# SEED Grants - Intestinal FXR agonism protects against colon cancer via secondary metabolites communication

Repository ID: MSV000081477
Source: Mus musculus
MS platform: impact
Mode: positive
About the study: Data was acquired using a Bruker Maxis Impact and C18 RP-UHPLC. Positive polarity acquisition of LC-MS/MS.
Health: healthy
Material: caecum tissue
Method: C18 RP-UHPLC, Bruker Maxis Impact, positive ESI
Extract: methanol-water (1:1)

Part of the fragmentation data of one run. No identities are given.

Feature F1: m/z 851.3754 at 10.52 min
mz:117.0914; abundance:87 | mz:175.1337; abundance:100 | mz:233.1760; abundance:84 | mz:447.2921; abundance:67
mz:467.3098; abundance:50 | mz:505.3336; abundance:58 | mz:525.3510; abundance:53 | mz:563.3769; abundance:68
mz:583.3942; abundance:58 | mz:612.4149; abundance:46 | mz:621.4223; abundance:48 | mz:679.4620; abundance:43
mz:737.5037; abundance:47 | mz:795.5457; abundance:61

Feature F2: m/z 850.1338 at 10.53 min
mz:117.0921; abundance:88 | mz:157.1239; abundance:56 | mz:175.1336; abundance:89 | mz:233.1756; abundance:100
mz:447.2939; abundance:46 | mz:505.3354; abundance:49 | mz:525.3482; abundance:57 | mz:563.3752; abundance:65
mz:583.3950; abundance:50 | mz:612.4124; abundance:56 | mz:621.4202; abundance:70 | mz:679.4641; abundance:56
mz:737.5058; abundance:58 | mz:795.5471; abundance:48

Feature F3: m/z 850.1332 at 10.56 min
mz:117.0919; abundance:100 | mz:175.1329; abundance:85 | mz:186.1248; abundance:50 | mz:233.1751; abundance:72
mz:291.2158; abundance:37 | mz:447.2935; abundance:52 | mz:505.3344; abundance:48 | mz:563.3748; abundance:53
mz:621.4185; abundance:58 | mz:641.4373; abundance:39 | mz:679.4598; abundance:65 | mz:699.4789; abundance:42
mz:737.4994; abundance:52 | mz:795.5433; abundance:54

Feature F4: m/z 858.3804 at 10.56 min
mz:157.1215; abundance:9 | mz:175.1350; abundance:13 | mz:233.1781; abundance:16 | mz:447.2945; abundance:8
mz:554.3773; abundance:10 | mz:795.5502; abundance:9 | mz:853.6025; abundance:8 | mz:854.5914; abundance:36
mz:854.8422; abundance:59 | mz:855.0908; abundance:100 | mz:855.3461; abundance:85 | mz:855.5910; abundance:35
mz:855.8427; abundance:18 | mz:856.1028; abundance:11

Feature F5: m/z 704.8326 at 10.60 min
mz:233.1770; abundance:64 | mz:389.2454; abundance:40 | mz:438.7855; abundance:49 | mz:445.2853; abundance:39
mz:447.2957; abundance:100 | mz:496.3266; abundance:51 | mz:505.3394; abundance:46 | mz:554.3755; abundance:74
mz:554.8733; abundance:51 | mz:561.3604; abundance:41 | mz:583.3989; abundance:46 | mz:622.4153; abundance:43
mz:679.4630; abundance:94 | mz:680.4913; abundance:64

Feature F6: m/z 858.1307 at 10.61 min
mz:115.0759; abundance:14 | mz:117.0940; abundance:20 | mz:175.1355; abundance:16 | mz:233.1738; abundance:22
mz:409.2663; abundance:16 | mz:447.2968; abundance:14 | mz:853.5756; abundance:18 | mz:854.5865; abundance:33
mz:854.8433; abundance:92 | mz:855.0936; abundance:100 | mz:855.3376; abundance:86 | mz:855.5955; abundance:76
mz:855.8483; abundance:20 | mz:856.0884; abundance:19

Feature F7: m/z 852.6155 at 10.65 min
mz:117.0919; abundance:62 | mz:175.1330; abundance:58 | mz:233.1760; abundance:100 | mz:438.2927; abundance:46
mz:447.2970; abundance:53 | mz:496.3315; abundance:47 | mz:505.3363; abundance:65 | mz:554.8726; abundance:45
mz:621.4172; abundance:49 | mz:641.4351; abundance:49 | mz:679.4601; abundance:49 | mz:699.4741; abundance:44
mz:737.5027; abundance:53 | mz:795.5473; abundance:50

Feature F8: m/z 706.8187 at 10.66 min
mz:438.7905; abundance:31 | mz:447.2908; abundance:25 | mz:495.2711; abundance:47 | mz:496.8294; abundance:32
mz:505.3319; abundance:36 | mz:525.8524; abundance:34 | mz:551.3290; abundance:50 | mz:552.3306; abundance:30
mz:563.3742; abundance:30 | mz:607.3999; abundance:32 | mz:608.3929; abundance:25 | mz:621.4158; abundance:24
mz:663.4576; abundance:58 | mz:706.8154; abundance:100

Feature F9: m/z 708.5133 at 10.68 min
mz:389.2531; abundance:11 | mz:439.2092; abundance:21 | mz:440.2229; abundance:10 | mz:495.2671; abundance:87
mz:496.2687; abundance:57 | mz:551.3265; abundance:100 | mz:552.3289; abundance:34 | mz:607.3931; abundance:94
mz:608.4012; abundance:34 | mz:663.4542; abundance:49 | mz:664.4555; abundance:37 | mz:706.1512; abundance:38
mz:706.4864; abundance:82 | mz:706.8184; abundance:70

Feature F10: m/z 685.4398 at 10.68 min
mz:115.0758; abundance:3 | mz:314.1994; abundance:3 | mz:351.2230; abundance:3 | mz:409.2684; abundance:3
mz:438.2949; abundance:3 | mz:447.2860; abundance:4 | mz:487.3272; abundance:3 | mz:496.2654; abundance:3
mz:531.6962; abundance:3 | mz:532.0208; abundance:3 | mz:609.4050; abundance:3 | mz:621.4251; abundance:3
mz:628.7506; abundance:3 | mz:685.4374; abundance:100

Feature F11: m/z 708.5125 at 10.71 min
mz:439.2071; abundance:26 | mz:495.2665; abundance:100 | mz:496.2688; abundance:33 | mz:551.3314; abundance:100
mz:552.3326; abundance:42 | mz:553.3463; abundance:7 | mz:607.3916; abundance:81 | mz:608.3976; abundance:29
mz:609.4045; abundance:7 | mz:663.4542; abundance:51 | mz:664.4593; abundance:26 | mz:706.1521; abundance:7
mz:706.4866; abundance:15 | mz:706.8282; abundance:7

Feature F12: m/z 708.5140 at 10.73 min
mz:439.2051; abundance:26 | mz:495.2663; abundance:100 | mz:496.2677; abundance:31 | mz:497.2694; abundance:11
mz:551.3282; abundance:92 | mz:552.3341; abundance:31 | mz:607.3907; abundance:59 | mz:608.3997; abundance:23
mz:609.4045; abundance:7 | mz:663.4569; abundance:45 | mz:664.4611; abundance:15 | mz:706.1548; abundance:10
mz:706.4836; abundance:14 | mz:706.8116; abundance:12

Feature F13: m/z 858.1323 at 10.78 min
mz:115.0766; abundance:13 | mz:117.0914; abundance:20 | mz:233.1746; abundance:12 | mz:474.3116; abundance:11
mz:505.3310; abundance:10 | mz:590.7306; abundance:13 | mz:641.4351; abundance:11 | mz:758.5287; abundance:12
mz:853.5802; abundance:12 | mz:854.5845; abundance:34 | mz:854.8452; abundance:100 | mz:855.0900; abundance:83
mz:855.3405; abundance:74 | mz:855.5955; abundance:47

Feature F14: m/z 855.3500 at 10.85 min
mz:117.0932; abundance:63 | mz:175.1334; abundance:56 | mz:409.2668; abundance:55 | mz:467.3062; abundance:52
mz:493.3252; abundance:47 | mz:505.3370; abundance:48 | mz:583.3956; abundance:55 | mz:612.4108; abundance:56
mz:621.4271; abundance:56 | mz:641.4366; abundance:52 | mz:699.4843; abundance:46 | mz:737.4996; abundance:47
mz:853.5834; abundance:59 | mz:855.3441; abundance:100

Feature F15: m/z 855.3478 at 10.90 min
mz:117.0909; abundance:93 | mz:175.1334; abundance:71 | mz:409.2664; abundance:77 | mz:447.2949; abundance:65
mz:467.3078; abundance:63 | mz:473.9757; abundance:57 | mz:496.3323; abundance:61 | mz:505.3360; abundance:76
mz:525.3486; abundance:67 | mz:554.3726; abundance:55 | mz:563.3761; abundance:59 | mz:641.4312; abundance:60
mz:853.5851; abundance:83 | mz:855.3381; abundance:100

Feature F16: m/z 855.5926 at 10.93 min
mz:175.1328; abundance:100 | mz:233.1753; abundance:76 | mz:389.2500; abundance:58 | mz:496.3329; abundance:72
mz:525.3524; abundance:69 | mz:554.3742; abundance:71 | mz:583.3923; abundance:85 | mz:612.4121; abundance:84
mz:612.9146; abundance:58 | mz:641.4374; abundance:69 | mz:641.9439; abundance:59 | mz:795.5433; abundance:84
mz:853.5920; abundance:75 | mz:855.5898; abundance:72

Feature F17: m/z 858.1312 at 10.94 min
mz:115.0762; abundance:12 | mz:117.0909; abundance:12 | mz:157.1218; abundance:13 | mz:175.1324; abundance:21
mz:233.1705; abundance:17 | mz:505.3443; abundance:13 | mz:642.4504; abundance:13 | mz:854.5822; abundance:33
mz:854.8419; abundance:100 | mz:855.0936; abundance:83 | mz:855.3381; abundance:34 | mz:855.5944; abundance:50
mz:855.8494; abundance:11 | mz:856.0883; abundance:14

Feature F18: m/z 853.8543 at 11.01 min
mz:117.0923; abundance:66 | mz:175.1341; abundance:85 | mz:233.1750; abundance:100 | mz:447.2936; abundance:89
mz:496.3312; abundance:61 | mz:505.3364; abundance:61 | mz:525.3510; abundance:58 | mz:563.3799; abundance:71
mz:612.4110; abundance:66 | mz:612.9150; abundance:57 | mz:621.4236; abundance:68 | mz:641.4325; abundance:57
mz:641.9353; abundance:51 | mz:737.5016; abundance:57

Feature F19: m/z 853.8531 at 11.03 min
mz:117.0920; abundance:69 | mz:175.1339; abundance:100 | mz:186.1239; abundance:58 | mz:233.1752; abundance:90
mz:496.3271; abundance:57 | mz:505.3338; abundance:61 | mz:525.3527; abundance:55 | mz:563.3829; abundance:74
mz:621.4189; abundance:55 | mz:641.9385; abundance:52 | mz:670.4561; abundance:48 | mz:679.4636; abundance:59
mz:737.5052; abundance:47 | mz:795.5435; abundance:50

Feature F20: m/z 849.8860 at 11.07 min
mz:115.0770; abundance:40 | mz:117.0922; abundance:85 | mz:175.1330; abundance:100 | mz:186.1247; abundance:74
mz:233.1754; abundance:98 | mz:291.2170; abundance:52 | mz:447.2961; abundance:41 | mz:505.3355; abundance:48
mz:563.3789; abundance:52 | mz:612.4155; abundance:42 | mz:621.4177; abundance:49 | mz:699.4810; abundance:48
mz:737.5073; abundance:51 | mz:795.5492; abundance:55

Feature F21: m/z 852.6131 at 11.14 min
mz:117.0917; abundance:68 | mz:175.1343; abundance:59 | mz:233.1756; abundance:100 | mz:389.2508; abundance:41
mz:447.2944; abundance:40 | mz:496.3281; abundance:39 | mz:505.3339; abundance:53 | mz:563.3774; abundance:37
mz:612.4135; abundance:37 | mz:641.4380; abundance:37 | mz:670.4579; abundance:39 | mz:699.4756; abundance:38
mz:737.5037; abundance:42 | mz:795.5425; abundance:51

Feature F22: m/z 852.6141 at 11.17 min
mz:117.0906; abundance:100 | mz:175.1320; abundance:100 | mz:186.1242; abundance:48 | mz:233.1765; abundance:77
mz:447.2971; abundance:48 | mz:505.3354; abundance:57 | mz:525.3522; abundance:44 | mz:554.3709; abundance:55
mz:563.3785; abundance:44 | mz:621.4192; abundance:55 | mz:641.4351; abundance:48 | mz:679.4613; abundance:45
mz:737.5018; abundance:42 | mz:795.5472; abundance:44

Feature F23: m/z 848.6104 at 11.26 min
mz:117.0932; abundance:54 | mz:157.1235; abundance:17 | mz:175.1324; abundance:100 | mz:233.1751; abundance:75
mz:291.2186; abundance:26 | mz:313.2026; abundance:17 | mz:447.2931; abundance:30 | mz:496.3279; abundance:20
mz:505.3349; abundance:38 | mz:563.3759; abundance:42 | mz:621.4182; abundance:51 | mz:679.4617; abundance:30
mz:737.5061; abundance:40 | mz:795.5506; abundance:41

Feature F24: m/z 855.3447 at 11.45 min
mz:117.0921; abundance:69 | mz:447.2961; abundance:65 | mz:467.3084; abundance:58 | mz:525.3499; abundance:54
mz:554.8763; abundance:54 | mz:583.3923; abundance:59 | mz:612.4141; abundance:55 | mz:621.4191; abundance:64
mz:641.4362; abundance:56 | mz:679.4639; abundance:56 | mz:699.4774; abundance:54 | mz:795.5480; abundance:65
mz:853.5916; abundance:68 | mz:855.3413; abundance:100

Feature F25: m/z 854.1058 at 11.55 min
mz:117.0921; abundance:77 | mz:175.1328; abundance:89 | mz:233.1747; abundance:100 | mz:467.3094; abundance:62
mz:496.3303; abundance:54 | mz:505.3356; abundance:79 | mz:554.3723; abundance:63 | mz:563.3777; abundance:54
mz:612.4167; abundance:49 | mz:641.4353; abundance:63 | mz:670.4597; abundance:52 | mz:679.4600; abundance:58
mz:737.5089; abundance:58 | mz:795.5473; abundance:69

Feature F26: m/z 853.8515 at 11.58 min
mz:117.0921; abundance:69 | mz:175.1329; abundance:49 | mz:233.1756; abundance:100 | mz:389.2541; abundance:59
mz:447.2967; abundance:59 | mz:505.3356; abundance:70 | mz:554.3743; abundance:50 | mz:563.3738; abundance:62
mz:583.3928; abundance:48 | mz:621.4142; abundance:51 | mz:679.4595; abundance:56 | mz:699.4765; abundance:49
mz:737.5029; abundance:60 | mz:795.5472; abundance:61

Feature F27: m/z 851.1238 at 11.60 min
mz:117.0916; abundance:83 | mz:175.1335; abundance:95 | mz:186.1239; abundance:38 | mz:233.1747; abundance:100
mz:291.2179; abundance:46 | mz:389.2525; abundance:47 | mz:438.2886; abundance:48 | mz:447.2929; abundance:72
mz:505.3336; abundance:49 | mz:563.3817; abundance:43 | mz:621.4214; abundance:38 | mz:679.4598; abundance:42
mz:737.5085; abundance:63 | mz:795.5416; abundance:57

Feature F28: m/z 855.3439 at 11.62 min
mz:117.0910; abundance:61 | mz:175.1326; abundance:96 | mz:233.1738; abundance:61 | mz:447.2928; abundance:75
mz:496.3293; abundance:71 | mz:525.3548; abundance:70 | mz:554.3705; abundance:56 | mz:563.3742; abundance:57
mz:612.4075; abundance:69 | mz:621.4191; abundance:76 | mz:679.4607; abundance:67 | mz:787.0356; abundance:56
mz:795.5493; abundance:70 | mz:855.3486; abundance:100

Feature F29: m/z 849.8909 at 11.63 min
mz:117.0922; abundance:100 | mz:157.1212; abundance:33 | mz:175.1347; abundance:81 | mz:233.1772; abundance:71
mz:291.2169; abundance:39 | mz:389.2533; abundance:34 | mz:447.2932; abundance:42 | mz:554.3702; abundance:37
mz:563.3759; abundance:46 | mz:621.4178; abundance:36 | mz:679.4624; abundance:32 | mz:699.4744; abundance:41
mz:737.5009; abundance:32 | mz:795.5477; abundance:35

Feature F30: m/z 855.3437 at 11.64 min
mz:117.0917; abundance:60 | mz:175.1347; abundance:100 | mz:233.1773; abundance:57 | mz:409.2710; abundance:54
mz:438.2900; abundance:56 | mz:496.3291; abundance:49 | mz:505.3427; abundance:71 | mz:554.3729; abundance:56
mz:583.3930; abundance:56 | mz:612.4114; abundance:49 | mz:621.4252; abundance:75 | mz:641.4338; abundance:81
mz:737.5038; abundance:50 | mz:855.3391; abundance:92
